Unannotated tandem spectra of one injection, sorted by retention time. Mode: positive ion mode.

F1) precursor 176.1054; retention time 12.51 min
Product m/z | Abund [%]
82.0532 | 6
94.0530 | 12
134.0714 | 39
135.0792 | 100
153.0896 | 4
176.1057 | 42

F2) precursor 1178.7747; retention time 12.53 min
Product m/z | Abund [%]
90.9772 | 21
158.9641 | 34
226.9515 | 100
294.9380 | 6
362.9261 | 18
430.9138 | 16
498.8991 | 6
566.8865 | 5

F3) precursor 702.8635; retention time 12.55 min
Product m/z | Abund [%]
90.9772 | 40
158.9641 | 52
226.9515 | 100
294.9388 | 6
362.9262 | 20
430.9136 | 5

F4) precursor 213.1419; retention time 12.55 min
Product m/z | Abund [%]
113.0168 | 1
129.0480 | 18
131.0272 | 4
145.0428 | 28
147.0221 | 3
179.0999 | 6
190.0038 | 4
195.1313 | 18
197.1105 | 9
213.1418 | 100

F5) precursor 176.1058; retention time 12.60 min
Product m/z | Abund [%]
82.0532 | 6
94.0531 | 13
134.0714 | 44
135.0792 | 100
176.1056 | 42

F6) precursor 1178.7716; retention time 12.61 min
Product m/z | Abund [%]
90.9773 | 23
158.9641 | 39
226.9515 | 100
362.9267 | 21
430.9154 | 19
498.8987 | 7
566.8848 | 7

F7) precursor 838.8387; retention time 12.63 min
Product m/z | Abund [%]
90.9771 | 26
158.9641 | 48
226.9514 | 100
294.9385 | 6
362.9263 | 24
430.9138 | 19

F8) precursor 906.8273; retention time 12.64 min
Product m/z | Abund [%]
90.9772 | 29
158.9641 | 49
226.9514 | 100
294.9391 | 5
362.9262 | 25
430.9138 | 19

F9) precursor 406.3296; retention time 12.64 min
Product m/z | Abund [%]
135.0034 | 7
328.0145 | 7
329.0174 | 19
360.3235 | 89
406.3293 | 100

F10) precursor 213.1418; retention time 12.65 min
Product m/z | Abund [%]
113.0170 | 1
129.0480 | 18
131.0272 | 5
145.0428 | 29
147.0221 | 2
179.0999 | 6
190.0034 | 3
195.1313 | 18
197.1106 | 9
213.1418 | 100

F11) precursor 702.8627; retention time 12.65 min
Product m/z | Abund [%]
90.9771 | 41
158.9641 | 53
226.9514 | 100
294.9386 | 6
362.9263 | 20
430.9135 | 5

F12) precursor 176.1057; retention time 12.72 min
Product m/z | Abund [%]
82.0532 | 7
93.0452 | 5
94.0531 | 14
108.0685 | 4
134.0714 | 46
135.0792 | 100
176.1056 | 39

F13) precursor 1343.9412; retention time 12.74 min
Product m/z | Abund [%]
383.1409 | 24
439.2034 | 48
495.2659 | 100
496.2695 | 58
551.3288 | 53
552.3317 | 36
607.3920 | 47
608.3950 | 43
663.4545 | 59
664.4572 | 70

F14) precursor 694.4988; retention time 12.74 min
Product m/z | Abund [%]
158.9643 | 14
218.9202 | 19
226.9514 | 22
383.1411 | 33
439.2035 | 60
495.2662 | 100
551.3286 | 58
607.3920 | 65
663.4531 | 50
676.6070 | 59

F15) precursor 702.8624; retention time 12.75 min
Product m/z | Abund [%]
90.9771 | 40
158.9641 | 53
226.9514 | 100
294.9388 | 5
362.9261 | 20
430.9129 | 5

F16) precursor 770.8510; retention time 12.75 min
Product m/z | Abund [%]
90.9771 | 34
158.9641 | 48
226.9514 | 100
294.9392 | 5
362.9263 | 22
430.9141 | 9

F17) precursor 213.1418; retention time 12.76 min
Product m/z | Abund [%]
113.0168 | 1
129.0480 | 16
131.0274 | 5
145.0428 | 27
147.0219 | 2
179.1000 | 6
190.0035 | 4
195.1314 | 18
197.1106 | 9
213.1418 | 100

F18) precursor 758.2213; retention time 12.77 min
Product m/z | Abund [%]
91.0579 | 28
149.0449 | 16
167.0555 | 33
225.0429 | 19
239.0949 | 24
299.0616 | 100
344.9763 | 14
355.0698 | 14
359.0283 | 36
415.0365 | 13

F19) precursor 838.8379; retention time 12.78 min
Product m/z | Abund [%]
90.9772 | 29
158.9641 | 48
226.9515 | 100
294.9391 | 6
362.9263 | 22
430.9137 | 17

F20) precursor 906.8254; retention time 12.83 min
Product m/z | Abund [%]
90.9772 | 30
158.9641 | 46
226.9515 | 100
294.9398 | 5
362.9261 | 24
430.9139 | 22

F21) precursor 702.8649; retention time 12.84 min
Product m/z | Abund [%]
90.9772 | 38
158.9641 | 53
226.9515 | 100
294.9386 | 6
362.9263 | 20
430.9139 | 6

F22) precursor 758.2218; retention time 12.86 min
Product m/z | Abund [%]
91.0579 | 25
149.0448 | 17
167.0554 | 31
225.0428 | 18
239.0948 | 24
299.0615 | 100
344.9762 | 15
355.0697 | 14
359.0281 | 37
415.0366 | 13

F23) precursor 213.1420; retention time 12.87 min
Product m/z | Abund [%]
113.0169 | 1
129.0480 | 16
131.0273 | 5
145.0428 | 27
147.0222 | 2
179.1000 | 5
190.0036 | 4
195.1313 | 18
197.1106 | 9
213.1418 | 100

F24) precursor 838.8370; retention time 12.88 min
Product m/z | Abund [%]
90.9772 | 31
158.9641 | 49
226.9515 | 100
294.9390 | 6
362.9261 | 23
430.9141 | 17

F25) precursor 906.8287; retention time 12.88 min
Product m/z | Abund [%]
90.9771 | 27
158.9641 | 45
226.9514 | 100
294.9389 | 5
362.9264 | 23
430.9138 | 18

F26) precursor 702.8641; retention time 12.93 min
Product m/z | Abund [%]
90.9772 | 38
158.9641 | 54
226.9515 | 100
294.9388 | 5
362.9263 | 18
430.9140 | 5

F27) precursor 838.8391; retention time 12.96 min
Product m/z | Abund [%]
90.9772 | 28
158.9641 | 46
226.9515 | 100
294.9388 | 7
362.9265 | 25
430.9137 | 18

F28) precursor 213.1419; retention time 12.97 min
Product m/z | Abund [%]
113.0168 | 2
129.0480 | 17
131.0272 | 4
145.0428 | 27
147.0222 | 2
179.1000 | 5
190.0034 | 2
195.1313 | 18
197.1106 | 8
213.1418 | 100

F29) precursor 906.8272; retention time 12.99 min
Product m/z | Abund [%]
90.9771 | 27
158.9641 | 42
226.9514 | 100
294.9391 | 4
362.9261 | 24
430.9140 | 19

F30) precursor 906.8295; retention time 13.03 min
Product m/z | Abund [%]
90.9771 | 27
158.9641 | 44
226.9514 | 100
294.9388 | 6
362.9262 | 26
430.9140 | 21

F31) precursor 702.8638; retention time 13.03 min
Product m/z | Abund [%]
90.9771 | 39
158.9641 | 54
226.9514 | 100
294.9384 | 5
362.9262 | 20
430.9146 | 5

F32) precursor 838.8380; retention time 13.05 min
Product m/z | Abund [%]
90.9772 | 30
158.9641 | 47
226.9515 | 100
294.9389 | 6
362.9262 | 24
430.9140 | 20

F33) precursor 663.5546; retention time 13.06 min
Product m/z | Abund [%]
85.1019 | 2
91.9198 | 2
327.0792 | 3
375.9725 | 1
383.1420 | 7
439.2033 | 8
495.2663 | 18
551.3281 | 11
607.3909 | 7
663.5523 | 100

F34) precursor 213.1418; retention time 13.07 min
Product m/z | Abund [%]
113.0167 | 1
129.0480 | 18
131.0273 | 5
145.0428 | 28
147.0223 | 2
179.0999 | 6
190.0034 | 3
195.1313 | 18
197.1105 | 9
213.1418 | 100

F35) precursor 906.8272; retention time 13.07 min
Product m/z | Abund [%]
90.9772 | 28
158.9641 | 42
226.9514 | 100
294.9387 | 4
362.9262 | 24
430.9139 | 18

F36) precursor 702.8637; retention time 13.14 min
Product m/z | Abund [%]
90.9772 | 41
158.9641 | 55
226.9515 | 100
294.9389 | 5
362.9264 | 19
430.9142 | 5

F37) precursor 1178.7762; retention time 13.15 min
Product m/z | Abund [%]
90.9771 | 28
158.9641 | 43
226.9514 | 100
294.9400 | 6
362.9266 | 16
430.9138 | 20
498.8987 | 6
566.8868 | 5

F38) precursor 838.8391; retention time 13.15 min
Product m/z | Abund [%]
90.9771 | 30
158.9641 | 48
226.9515 | 100
294.9384 | 5
362.9263 | 25
430.9138 | 18

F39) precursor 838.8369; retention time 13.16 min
Product m/z | Abund [%]
90.9771 | 29
158.9641 | 49
226.9515 | 100
294.9382 | 5
362.9261 | 24
430.9136 | 20

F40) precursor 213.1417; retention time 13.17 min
Product m/z | Abund [%]
113.0168 | 2
129.0480 | 18
131.0272 | 5
145.0428 | 28
147.0219 | 2
179.0998 | 6
190.0034 | 2
195.1313 | 18
197.1104 | 9
213.1417 | 100

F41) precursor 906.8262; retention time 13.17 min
Product m/z | Abund [%]
90.9771 | 30
158.9641 | 47
226.9514 | 100
294.9385 | 5
362.9261 | 27
430.9140 | 23

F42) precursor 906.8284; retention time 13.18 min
Product m/z | Abund [%]
90.9771 | 29
158.9641 | 44
226.9514 | 100
294.9383 | 5
362.9262 | 23
430.9140 | 19

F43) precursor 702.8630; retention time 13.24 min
Product m/z | Abund [%]
90.9771 | 41
158.9641 | 53
226.9514 | 100
294.9384 | 6
362.9264 | 19
430.9143 | 5

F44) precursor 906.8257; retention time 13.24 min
Product m/z | Abund [%]
90.9772 | 27
158.9642 | 44
226.9515 | 100
294.9388 | 4
362.9263 | 23
430.9138 | 18

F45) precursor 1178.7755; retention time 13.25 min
Product m/z | Abund [%]
90.9772 | 26
158.9642 | 37
226.9515 | 100
294.9392 | 7
362.9266 | 21
430.9152 | 21
498.8979 | 8

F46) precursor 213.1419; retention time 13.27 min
Product m/z | Abund [%]
113.0167 | 1
129.0480 | 17
131.0273 | 4
145.0428 | 28
147.0221 | 2
179.1000 | 6
190.0036 | 4
195.1314 | 19
197.1105 | 9
213.1418 | 100

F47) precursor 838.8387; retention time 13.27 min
Product m/z | Abund [%]
90.9772 | 28
158.9641 | 44
226.9515 | 100
294.9383 | 5
362.9264 | 22
430.9140 | 19

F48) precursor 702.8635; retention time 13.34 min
Product m/z | Abund [%]
90.9772 | 43
158.9642 | 55
226.9516 | 100
294.9390 | 5
362.9264 | 20
430.9141 | 5

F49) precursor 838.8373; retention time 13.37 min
Product m/z | Abund [%]
90.9772 | 28
158.9642 | 43
226.9516 | 100
294.9394 | 5
362.9265 | 25
430.9142 | 20

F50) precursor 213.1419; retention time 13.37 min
Product m/z | Abund [%]
113.0168 | 2
129.0481 | 16
131.0273 | 5
145.0429 | 27
147.0220 | 2
179.1000 | 5
190.0037 | 2
195.1313 | 18
197.1105 | 8
213.1418 | 100

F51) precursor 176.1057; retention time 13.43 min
Product m/z | Abund [%]
82.0532 | 5
93.0452 | 4
94.0531 | 13
134.0715 | 42
135.0792 | 100
153.0897 | 4
176.1056 | 42

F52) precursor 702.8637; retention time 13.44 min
Product m/z | Abund [%]
90.9772 | 40
158.9641 | 52
226.9515 | 100
294.9389 | 6
362.9264 | 19
430.9146 | 5

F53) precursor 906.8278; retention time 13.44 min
Product m/z | Abund [%]
90.9772 | 30
158.9642 | 43
226.9515 | 100
294.9390 | 6
362.9262 | 23
430.9141 | 20

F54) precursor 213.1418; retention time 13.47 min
Product m/z | Abund [%]
113.0169 | 1
129.0481 | 17
131.0273 | 5
145.0429 | 28
147.0222 | 2
179.1001 | 5
190.0040 | 4
195.1314 | 19
197.1106 | 9
213.1419 | 100

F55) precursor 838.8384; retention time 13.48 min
Product m/z | Abund [%]
90.9772 | 29
158.9642 | 48
226.9516 | 100
294.9390 | 6
362.9265 | 25
430.9141 | 19

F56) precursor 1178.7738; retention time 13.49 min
Product m/z | Abund [%]
90.9771 | 24
158.9643 | 42
226.9516 | 100
362.9269 | 24
430.9140 | 17
498.8997 | 5
566.8891 | 5

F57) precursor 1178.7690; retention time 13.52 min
Product m/z | Abund [%]
90.9772 | 24
158.9642 | 37
226.9516 | 100
362.9257 | 23
430.9147 | 17
498.8991 | 8
566.8862 | 6

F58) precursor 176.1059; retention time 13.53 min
Product m/z | Abund [%]
82.0532 | 5
94.0531 | 10
134.0715 | 36
135.0793 | 100
153.0898 | 5
176.1058 | 47

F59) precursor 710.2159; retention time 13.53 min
Product m/z | Abund [%]
81.0705 | 26
85.1021 | 42
89.0605 | 31
117.0915 | 56
137.0600 | 100
237.8943 | 33
277.9973 | 29
370.3236 | 28
377.3836 | 28

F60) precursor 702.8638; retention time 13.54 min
Product m/z | Abund [%]
90.9772 | 40
158.9642 | 53
226.9516 | 100
294.9389 | 7
362.9265 | 19
430.9142 | 6

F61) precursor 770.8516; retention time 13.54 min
Product m/z | Abund [%]
90.9772 | 37
158.9642 | 52
226.9516 | 100
294.9394 | 5
362.9265 | 22
430.9139 | 10

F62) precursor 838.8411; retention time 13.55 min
Product m/z | Abund [%]
90.9772 | 31
158.9642 | 46
226.9516 | 100
294.9389 | 7
362.9265 | 24
430.9140 | 19

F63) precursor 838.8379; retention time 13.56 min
Product m/z | Abund [%]
90.9772 | 29
158.9642 | 48
226.9516 | 100
294.9386 | 5
362.9265 | 27
430.9140 | 20

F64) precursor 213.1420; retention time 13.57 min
Product m/z | Abund [%]
113.0168 | 1
129.0481 | 17
131.0273 | 4
145.0429 | 24
147.0219 | 2
179.1000 | 5
190.0036 | 4
195.1314 | 18
197.1106 | 9
213.1419 | 100

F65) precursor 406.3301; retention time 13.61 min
Product m/z | Abund [%]
135.0032 | 4
328.0125 | 4
329.0176 | 12
360.3238 | 82
406.3298 | 100

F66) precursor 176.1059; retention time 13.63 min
Product m/z | Abund [%]
82.0532 | 6
93.0453 | 5
94.0531 | 14
108.0687 | 4
134.0715 | 44
135.0793 | 100
176.1059 | 40

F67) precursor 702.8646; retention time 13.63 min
Product m/z | Abund [%]
90.9772 | 40
158.9642 | 55
226.9517 | 100
294.9385 | 5
362.9265 | 19
430.9142 | 5

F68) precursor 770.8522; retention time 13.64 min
Product m/z | Abund [%]
90.9772 | 34
158.9642 | 52
226.9516 | 100
294.9388 | 5
362.9264 | 22
430.9143 | 10

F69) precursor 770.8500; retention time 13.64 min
Product m/z | Abund [%]
90.9772 | 35
158.9642 | 49
226.9517 | 100
294.9395 | 5
362.9266 | 22
430.9139 | 11

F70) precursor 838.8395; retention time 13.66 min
Product m/z | Abund [%]
90.9772 | 29
158.9642 | 45
226.9516 | 100
294.9393 | 6
362.9265 | 25
430.9140 | 19

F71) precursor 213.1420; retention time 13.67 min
Product m/z | Abund [%]
113.0168 | 2
129.0481 | 18
131.0273 | 5
145.0429 | 30
147.0221 | 2
179.1000 | 7
190.0036 | 3
195.1314 | 19
197.1106 | 10
213.1418 | 100

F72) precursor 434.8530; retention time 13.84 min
Product m/z | Abund [%]
90.9772 | 100
220.9346 | 85
288.9221 | 40

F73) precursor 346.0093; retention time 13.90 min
Product m/z | Abund [%]
90.9772 | 100
112.0999 | 47
197.8907 | 7
217.0266 | 6
236.9069 | 16
253.8806 | 22
276.8976 | 7
281.8759 | 8
302.0193 | 27
346.0095 | 6

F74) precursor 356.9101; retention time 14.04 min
Product m/z | Abund [%]
90.9772 | 100
220.9346 | 78
287.8850 | 9
288.9221 | 33

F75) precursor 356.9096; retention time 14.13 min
Product m/z | Abund [%]
90.9772 | 100
220.9347 | 85
287.8855 | 6
288.9221 | 39

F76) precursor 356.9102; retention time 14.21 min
Product m/z | Abund [%]
90.9773 | 100
220.9347 | 79
288.9221 | 34

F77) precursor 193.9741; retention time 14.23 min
Product m/z | Abund [%]
82.9339 | 6
135.0443 | 6
141.9705 | 15
142.9781 | 9
151.0119 | 11
153.0275 | 87
169.0222 | 18
170.9729 | 26
171.0380 | 100
181.0336 | 9

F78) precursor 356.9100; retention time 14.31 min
Product m/z | Abund [%]
90.9772 | 100
220.9347 | 84
288.9224 | 34

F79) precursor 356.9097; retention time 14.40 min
Product m/z | Abund [%]
90.9772 | 100
220.9346 | 78
288.9220 | 34

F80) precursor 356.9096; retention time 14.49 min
Product m/z | Abund [%]
90.9772 | 100
220.9345 | 86
288.9219 | 36

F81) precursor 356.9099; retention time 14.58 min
Product m/z | Abund [%]
90.9772 | 100
220.9346 | 82
288.9219 | 35

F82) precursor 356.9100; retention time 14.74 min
Product m/z | Abund [%]
90.9772 | 100
220.9347 | 83
288.9220 | 37

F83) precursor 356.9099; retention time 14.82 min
Product m/z | Abund [%]
90.9772 | 100
220.9346 | 83
288.9220 | 35

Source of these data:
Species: Mus musculus
Mass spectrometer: Q Exactive
Preparation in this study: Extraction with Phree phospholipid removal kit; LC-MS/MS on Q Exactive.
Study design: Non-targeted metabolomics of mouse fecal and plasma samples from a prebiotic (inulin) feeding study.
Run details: extract: Phree phospholipid removal kit; treatment: inulin prebiotic; material: plasma
Study: Plasma and Fecal Samples
Repository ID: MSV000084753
